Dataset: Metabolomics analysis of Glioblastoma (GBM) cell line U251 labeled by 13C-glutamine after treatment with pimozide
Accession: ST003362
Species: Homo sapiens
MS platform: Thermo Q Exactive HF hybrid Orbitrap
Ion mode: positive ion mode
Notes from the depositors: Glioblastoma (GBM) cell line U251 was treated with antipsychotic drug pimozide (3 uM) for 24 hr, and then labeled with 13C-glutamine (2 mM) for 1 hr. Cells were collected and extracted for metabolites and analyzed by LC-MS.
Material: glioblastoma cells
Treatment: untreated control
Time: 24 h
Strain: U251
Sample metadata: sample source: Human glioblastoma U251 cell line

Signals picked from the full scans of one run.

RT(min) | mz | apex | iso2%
7.12 | 448.013 | 1.6e5 | -
7.13 | 337.980 | 6.4e5 | -
7.13 | 270.996 | 2.2e5 | -
7.13 | 351.996 | 8.0e5 | -
7.13 | 187.990 | 4.3e5 | -
7.13 | 135.977 | 4.0e5 | -
7.13 | 271.951 | 2.0e5 | -
7.14 | 202.006 | 9.0e5 | -
7.14 | 285.967 | 3.0e5 | -
7.14 | 367.007 | 1.7e5 | -
7.14 | 419.984 | 8.2e5 | -
7.14 | 524.027 | 7.3e5 | -
7.14 | 433.999 | 5.9e5 | -
7.14 | 501.987 | 5.2e5 | -
7.14 | 447.040 | 3.5e5 | -
7.14 | 366.011 | 3.4e5 | -
7.14 | 299.019 | 3.3e5 | -
7.14 | 285.003 | 2.7e5 | -
7.14 | 516.002 | 2.6e5 | -
7.14 | 390.010 | 2.4e5 | -
7.14 | 606.029 | 2.4e5 | -
7.14 | 471.049 | 1.9e5 | -
7.14 | 583.989 | 1.9e5 | -
7.14 | 461.055 | 4.0e5 | -
7.14 | 510.011 | 3.5e5 | -
7.14 | 538.043 | 3.0e5 | -
7.14 | 217.016 | 2.5e5 | -
7.14 | 529.043 | 1.8e5 | -
7.14 | 134.018 | 9.3e5 | -
7.15 | 592.014 | 2.5e5 | -
7.15 | 368.028 | 2.4e5 | -
7.15 | 376.033 | 2.2e5 | -
7.15 | 332.067 | 2.8e5 | -
7.15 | 216.022 | 1.6e5 | -
7.15 | 314.110 | 1.6e5 | -
7.17 | 301.168 | 1.8e5 | -
7.18 | 140.068 | 3.8e5 | -
7.18 | 313.161 | 2.3e5 | -
7.18 | 369.187 | 1.8e5 | -
7.18 | 255.987 | 4.1e5 | -
7.18 | 383.115 | 3.3e5 | -
7.18 | 173.078 | 3.2e5 | -
7.18 | 187.191 | 1.5e5 | -
7.19 | 198.097 | 3.0e5 | -
7.22 | 98.984 | 2.1e5 | -
7.23 | 214.969 | 2.7e5 | -
7.24 | 314.019 | 3.7e5 | -
7.24 | 232.016 | 7.4e5 | -
7.24 | 285.988 | 5.3e5 | -
7.24 | 382.006 | 2.5e5 | -
7.24 | 367.990 | 2.4e5 | -
7.24 | 449.994 | 1.7e5 | -
7.25 | 300.003 | 9.4e5 | -
7.25 | 519.003 | 2.0e5 | -
7.25 | 192.987 | 1.6e5 | -
7.25 | 218.001 | 3.9e5 | -
7.25 | 383.028 | 2.9e5 | -
7.25 | 445.999 | 2.8e5 | -
7.25 | 431.983 | 2.3e5 | -
7.25 | 348.078 | 1.8e5 | -
7.25 | 533.018 | 1.7e5 | -
7.25 | 513.986 | 1.6e5 | -
7.25 | 165.987 | 4.6e5 | -
7.25 | 437.000 | 3.1e5 | -
7.25 | 324.064 | 4.7e5 | -
7.26 | 346.046 | 4.2e5 | -
7.26 | 341.029 | 2.6e5 | -
7.26 | 410.039 | 6.6e5 | -
7.26 | 345.151 | 4.8e5 | -
7.26 | 451.016 | 4.1e5 | -
7.26 | 319.048 | 3.1e5 | -
7.26 | 447.161 | 2.7e5 | -
7.26 | 296.065 | 2.5e5 | -
7.26 | 509.198 | 1.9e5 | -
7.26 | 606.072 | 1.7e5 | -
7.26 | 560.027 | 1.6e5 | -
7.26 | 415.056 | 4.6e5 | -
7.26 | 354.997 | 4.1e5 | -
7.26 | 492.042 | 3.0e5 | -
7.26 | 357.150 | 2.8e5 | -
7.26 | 218.019 | 2.5e5 | -
7.26 | 285.003 | 2.4e5 | -
7.26 | 364.068 | 2.1e5 | -
7.26 | 302.983 | 2.0e5 | -
7.26 | 154.074 | 2.0e5 | -
7.26 | 497.059 | 2.0e5 | -
7.26 | 336.250 | 1.9e5 | -
7.26 | 386.050 | 1.7e5 | -
7.26 | 579.071 | 1.5e5 | -
7.26 | 207.998 | 8.4e5 | -
7.26 | 136.048 | 8.0e5 | -
7.26 | 363.996 | 5.3e5 | -
7.26 | 383.038 | 4.0e5 | -
7.26 | 369.085 | 2.7e5 | -
7.26 | 104.061 | 2.2e5 | -
7.26 | 584.090 | 2.0e5 | -
7.26 | 483.043 | 1.5e5 | -
7.27 | 393.074 | 9.7e5 | -
7.27 | 218.186 | 8.1e5 | -
7.27 | 369.012 | 7.7e5 | -
7.27 | 170.032 | 6.9e5 | -
7.27 | 361.058 | 6.9e5 | -
7.27 | 229.980 | 4.6e5 | -
7.27 | 562.108 | 2.7e5 | -
7.27 | 391.067 | 2.1e5 | -
7.27 | 478.026 | 2.1e5 | -
7.27 | 557.090 | 1.9e5 | -
7.27 | 419.189 | 1.8e5 | -
7.27 | 180.014 | 1.6e5 | -
7.27 | 84.044 | 1.2e6 | 28
7.27 | 133.060 | 1.1e6 | -
7.27 | 344.093 | 9.7e5 | -
7.27 | 217.016 | 8.9e5 | -
7.27 | 349.109 | 7.1e5 | -
7.27 | 339.076 | 3.5e5 | -
7.27 | 134.063 | 3.3e5 | -
7.27 | 405.021 | 2.3e5 | -
7.27 | 199.045 | 1.8e5 | -
7.27 | 211.008 | 1.6e5 | -
7.27 | 347.103 | 1.5e5 | -
7.27 | 102.055 | 1.2e6 | -
7.27 | 196.037 | 6.3e5 | -
7.27 | 216.012 | 2.0e5 | -
7.28 | 173.052 | 3.9e5 | -
7.28 | 157.048 | 3.0e5 | -
7.28 | 316.999 | 2.2e5 | -
7.28 | 355.114 | 2.1e5 | -
7.28 | 132.056 | 1.8e5 | -
7.28 | 493.201 | 1.7e5 | -
7.28 | 378.011 | 2.8e5 | -
7.28 | 234.997 | 6.6e5 | -
7.28 | 176.040 | 4.3e5 | -
7.28 | 375.141 | 2.8e5 | -
7.28 | 431.163 | 2.6e5 | -
7.28 | 299.019 | 2.2e5 | -
7.28 | 435.161 | 4.2e5 | -
7.28 | 419.163 | 3.0e5 | -
7.28 | 341.156 | 2.9e5 | -
7.28 | 415.195 | 1.8e5 | -
7.28 | 320.255 | 1.5e5 | -
7.29 | 349.980 | 2.7e5 | -
7.29 | 387.140 | 1.8e5 | -
7.29 | 359.167 | 2.0e5 | -
7.29 | 311.089 | 1.9e5 | -
7.29 | 449.177 | 1.6e5 | -
7.29 | 477.229 | 1.5e5 | -
7.29 | 361.125 | 7.8e5 | -
7.29 | 373.124 | 5.2e5 | -
7.29 | 403.195 | 2.8e5 | -
7.29 | 417.151 | 2.4e5 | -
7.29 | 475.190 | 1.9e5 | -
7.29 | 359.145 | 1.6e5 | -
7.30 | 324.927 | 1.6e5 | -
7.30 | 540.948 | 1.5e5 | -
7.34 | 332.561 | 8.7e5 | -
7.35 | 686.094 | 6.7e5 | 7
7.35 | 260.026 | 3.6e5 | -
7.35 | 708.076 | 3.2e5 | -
7.35 | 216.063 | 1.1e6 | -
7.35 | 238.045 | 7.3e5 | -
7.35 | 333.062 | 2.3e5 | -
7.36 | 195.003 | 3.2e5 | -
7.36 | 216.984 | 1.7e5 | -
7.36 | 98.984 | 3.1e5 | -
7.37 | 173.021 | 3.4e5 | -
7.39 | 388.022 | 4.4e5 | -
7.39 | 410.003 | 1.9e5 | -
7.40 | 366.039 | 9.8e5 | 4
7.40 | 304.065 | 1.6e5 | -
7.41 | 253.008 | 2.6e5 | -
7.42 | 88.039 | 2.6e5 | -
7.42 | 274.042 | 6.4e5 | -
7.42 | 310.039 | 3.7e5 | -
7.42 | 288.058 | 2.8e5 | -
7.42 | 146.981 | 1.9e5 | -
7.42 | 378.026 | 1.5e5 | -
7.43 | 296.024 | 4.6e5 | -
7.43 | 267.978 | 2.0e5 | -
7.43 | 125.000 | 1.8e5 | -
7.43 | 91.049 | 2.7e5 | -
7.43 | 136.051 | 5.8e5 | -
7.43 | 244.011 | 3.0e5 | -
7.43 | 193.982 | 2.8e5 | -
7.43 | 199.990 | 7.5e5 | -
7.43 | 204.004 | 4.1e5 | -
7.44 | 137.055 | 7.3e5 | -
7.44 | 181.018 | 2.5e5 | -
7.44 | 74.023 | 2.1e5 | -
7.44 | 88.039 | 4.4e5 | 13
7.44 | 156.026 | 2.6e5 | -
7.44 | 180.015 | 2.7e5 | -
7.44 | 281.993 | 1.9e5 | -
7.44 | 160.040 | 1.6e5 | -
7.44 | 116.034 | 3.6e5 | -
7.44 | 120.047 | 2.2e5 | -
7.44 | 197.995 | 1.8e5 | -
7.51 | 156.042 | 2.1e5 | -
7.53 | 170.032 | 7.0e5 | -
7.53 | 219.062 | 2.8e5 | -
7.53 | 280.092 | 2.0e5 | -
7.53 | 214.047 | 4.0e5 | -
7.53 | 136.048 | 1.0e6 | -
7.53 | 114.066 | 5.5e5 | -
7.53 | 277.988 | 2.9e5 | -
7.54 | 164.930 | 2.0e5 | -
7.54 | 152.022 | 1.7e5 | -
7.54 | 323.993 | 1.7e5 | -
7.54 | 249.998 | 6.5e5 | -
7.54 | 253.970 | 4.0e5 | -
7.54 | 231.988 | 2.4e5 | -
7.54 | 423.078 | 5.3e5 | -
7.54 | 445.060 | 3.8e5 | -
7.54 | 259.978 | 2.9e5 | -
7.54 | 194.032 | 2.2e5 | -
7.54 | 256.006 | 3.5e5 | -
7.56 | 179.128 | 3.1e5 | -
7.56 | 185.128 | 7.8e5 | -
7.57 | 343.114 | 2.9e5 | -
7.57 | 369.248 | 4.9e5 | -
7.57 | 357.130 | 3.9e5 | -
7.57 | 357.249 | 1.6e5 | -
7.57 | 187.069 | 4.3e5 | -
7.58 | 243.157 | 3.6e5 | -
7.58 | 185.630 | 1.7e5 | -
7.58 | 401.154 | 3.0e5 | -
7.59 | 301.104 | 4.1e5 | -
7.63 | 287.088 | 1.1e6 | -
7.63 | 345.129 | 7.0e5 | -
7.63 | 299.088 | 6.0e5 | -
7.63 | 327.119 | 2.6e5 | -
7.63 | 339.119 | 1.5e5 | -
7.63 | 269.078 | 1.6e5 | -
7.64 | 225.052 | 1.9e5 | -
7.64 | 283.094 | 2.8e5 | -
7.65 | 133.060 | 1.6e5 | -
7.66 | 335.073 | 4.5e5 | -
7.66 | 168.989 | 2.8e5 | -
7.67 | 625.112 | 5.4e5 | 9
7.67 | 652.050 | 4.7e5 | 7
7.67 | 204.086 | 3.7e5 | -
7.68 | 205.081 | 2.8e5 | -
7.72 | 299.120 | 5.9e5 | -
7.73 | 160.180 | 1.9e5 | -
7.74 | 180.903 | 1.9e5 | -
7.74 | 164.930 | 7.1e5 | -
7.74 | 168.063 | 2.0e5 | -
7.75 | 249.071 | 3.5e5 | -
7.75 | 273.036 | 1.8e5 | -
7.75 | 132.076 | 7.8e5 | -
7.75 | 191.066 | 4.6e5 | -
7.76 | 262.906 | 7.6e5 | -
7.76 | 158.922 | 5.1e5 | -
7.76 | 98.984 | 9.0e5 | -
7.76 | 120.966 | 2.7e5 | -
7.76 | 144.982 | 2.3e5 | -
7.76 | 278.880 | 1.9e5 | -
7.76 | 116.010 | 1.8e5 | -
7.76 | 360.883 | 1.9e5 | -
7.77 | 293.097 | 1.9e5 | -
7.77 | 458.860 | 1.7e5 | -
7.77 | 240.924 | 7.9e5 | -
7.77 | 338.901 | 2.9e5 | -
7.78 | 290.159 | 1.6e5 | -
7.78 | 352.195 | 1.6e5 | -
7.78 | 450.017 | 3.2e5 | -
7.79 | 615.151 | 1.8e5 | -
7.79 | 152.093 | 3.8e5 | -
7.80 | 228.099 | 4.7e5 | -
7.80 | 135.066 | 2.4e5 | -
7.80 | 116.070 | 2.2e5 | -
7.80 | 258.109 | 1.9e5 | -
7.80 | 236.149 | 1.5e5 | -
7.80 | 589.043 | 4.1e5 | -
7.80 | 324.058 | 1.8e5 | -
7.80 | 584.087 | 9.8e5 | -
7.80 | 198.027 | 1.6e5 | -
7.80 | 172.120 | 1.6e5 | -
7.80 | 405.008 | 6.7e5 | -
7.80 | 268.103 | 5.6e5 | -
7.80 | 136.061 | 4.7e5 | -
7.80 | 263.123 | 1.9e5 | -
7.80 | 385.127 | 1.6e5 | -
7.81 | 585.090 | 1.8e5 | -
7.82 | 373.124 | 1.8e5 | -
7.83 | 426.990 | 1.8e5 | -
7.84 | 303.047 | 2.4e5 | -
7.85 | 422.035 | 5.5e5 | -
7.85 | 188.139 | 3.4e5 | -
7.85 | 180.105 | 3.2e5 | -
7.86 | 327.595 | 4.3e5 | -
7.86 | 330.104 | 2.7e5 | -
7.87 | 245.056 | 4.4e5 | -
7.87 | 197.079 | 3.6e5 | -
7.87 | 160.180 | 2.1e5 | -
7.87 | 190.163 | 1.8e5 | -
7.88 | 307.972 | 4.2e5 | -
7.88 | 224.078 | 2.0e5 | -
7.88 | 309.968 | 1.9e5 | -
7.92 | 140.995 | 2.1e5 | -
7.92 | 313.161 | 2.7e5 | -
7.92 | 428.248 | 1.6e5 | -
7.93 | 208.982 | 2.0e5 | -
7.93 | 209.078 | 1.8e5 | -
7.93 | 295.114 | 1.6e5 | -
7.93 | 187.000 | 6.2e5 | -
7.94 | 449.076 | 1.7e5 | -
7.94 | 427.094 | 1.0e6 | 12
7.94 | 193.082 | 1.6e5 | -
7.94 | 247.184 | 1.5e5 | -
7.95 | 205.154 | 6.9e5 | -
7.95 | 432.111 | 2.9e5 | -
7.95 | 74.060 | 2.1e5 | -
7.97 | 744.079 | 1.5e5 | -
8.00 | 260.196 | 2.1e5 | -
8.00 | 419.162 | 1.7e5 | -
8.01 | 635.139 | 4.2e5 | -
8.01 | 620.171 | 2.6e5 | -
8.01 | 640.155 | 2.5e5 | -
8.01 | 308.082 | 8.7e5 | -
8.01 | 619.176 | 3.9e5 | -
8.01 | 218.186 | 1.5e5 | -
8.01 | 310.590 | 4.5e5 | -
8.01 | 312.099 | 5.7e5 | -
8.02 | 623.190 | 2.9e5 | -
8.03 | 277.031 | 8.9e5 | -
8.03 | 299.013 | 6.4e5 | -
8.04 | 294.058 | 4.2e5 | -
8.04 | 134.081 | 1.9e5 | -
8.04 | 175.144 | 1.8e5 | -
8.12 | 142.938 | 2.0e5 | -
8.15 | 170.092 | 1.8e5 | -
8.20 | 405.008 | 1.8e5 | -
8.20 | 598.067 | 3.8e5 | 6
8.26 | 404.025 | 3.1e5 | -
8.26 | 444.031 | 2.7e5 | -
8.30 | 118.061 | 4.5e5 | -
8.44 | 358.029 | 1.9e5 | -
8.44 | 322.992 | 8.3e5 | -
8.44 | 362.984 | 3.0e5 | -
8.48 | 137.071 | 4.2e5 | -
8.54 | 148.110 | 2.2e5 | -
8.55 | 129.102 | 5.3e5 | -
8.55 | 84.081 | 7.4e5 | -
8.55 | 191.076 | 3.1e5 | -
8.56 | 148.071 | 1.5e5 | -
8.64 | 194.032 | 3.9e5 | -
8.64 | 157.073 | 4.1e5 | -
8.64 | 93.045 | 1.7e5 | -
8.64 | 200.040 | 2.2e5 | -
8.64 | 95.060 | 2.1e5 | -
8.65 | 111.074 | 3.4e5 | -
8.67 | 177.123 | 3.4e5 | -
8.67 | 130.097 | 3.5e5 | -
8.67 | 158.092 | 3.2e5 | -
8.68 | 197.101 | 1.0e6 | 3
8.68 | 349.229 | 6.3e5 | -
8.68 | 155.974 | 2.0e5 | -
8.68 | 70.065 | 1.5e5 | -
8.68 | 176.116 | 5.7e5 | -
8.68 | 213.074 | 1.8e5 | -
8.68 | 69.045 | 2.8e5 | -
8.74 | 133.097 | 5.1e5 | -
8.75 | 116.070 | 4.3e5 | -
8.75 | 325.160 | 2.5e5 | -
8.77 | 487.214 | 4.3e5 | -
8.85 | 268.103 | 8.6e5 | -
8.92 | 204.134 | 1.6e5 | -
8.94 | 161.128 | 1.0e6 | -
8.94 | 144.102 | 2.6e5 | -
9.03 | 144.063 | 2.6e5 | -
9.04 | 246.155 | 2.1e5 | -
9.08 | 265.112 | 3.3e5 | -
9.09 | 61.028 | 3.5e5 | -
9.11 | 159.149 | 1.5e5 | -
9.15 | 74.096 | 3.8e5 | -
9.16 | 170.081 | 6.5e5 | -
9.16 | 309.137 | 5.7e5 | -
9.16 | 180.088 | 3.4e5 | -
9.16 | 620.932 | 1.9e5 | -
9.16 | 308.091 | 1.8e5 | -
9.16 | 146.117 | 1.8e5 | -
9.16 | 204.123 | 9.6e5 | -
9.16 | 129.052 | 9.5e5 | -
9.16 | 420.761 | 8.0e5 | -
9.16 | 136.061 | 7.1e5 | -
9.16 | 152.070 | 4.9e5 | -
9.16 | 116.107 | 3.3e5 | -
9.16 | 206.151 | 2.9e5 | -
9.16 | 174.149 | 2.9e5 | -
9.16 | 192.159 | 2.8e5 | -
9.16 | 124.096 | 2.6e5 | -
9.16 | 271.181 | 2.5e5 | -
9.16 | 142.122 | 2.5e5 | -
9.16 | 118.122 | 2.4e5 | -
9.16 | 192.102 | 2.2e5 | -
9.16 | 307.082 | 2.2e5 | -
9.16 | 110.060 | 2.0e5 | -
9.16 | 280.843 | 2.0e5 | -
9.16 | 107.070 | 1.8e5 | -
9.16 | 86.096 | 1.6e5 | -
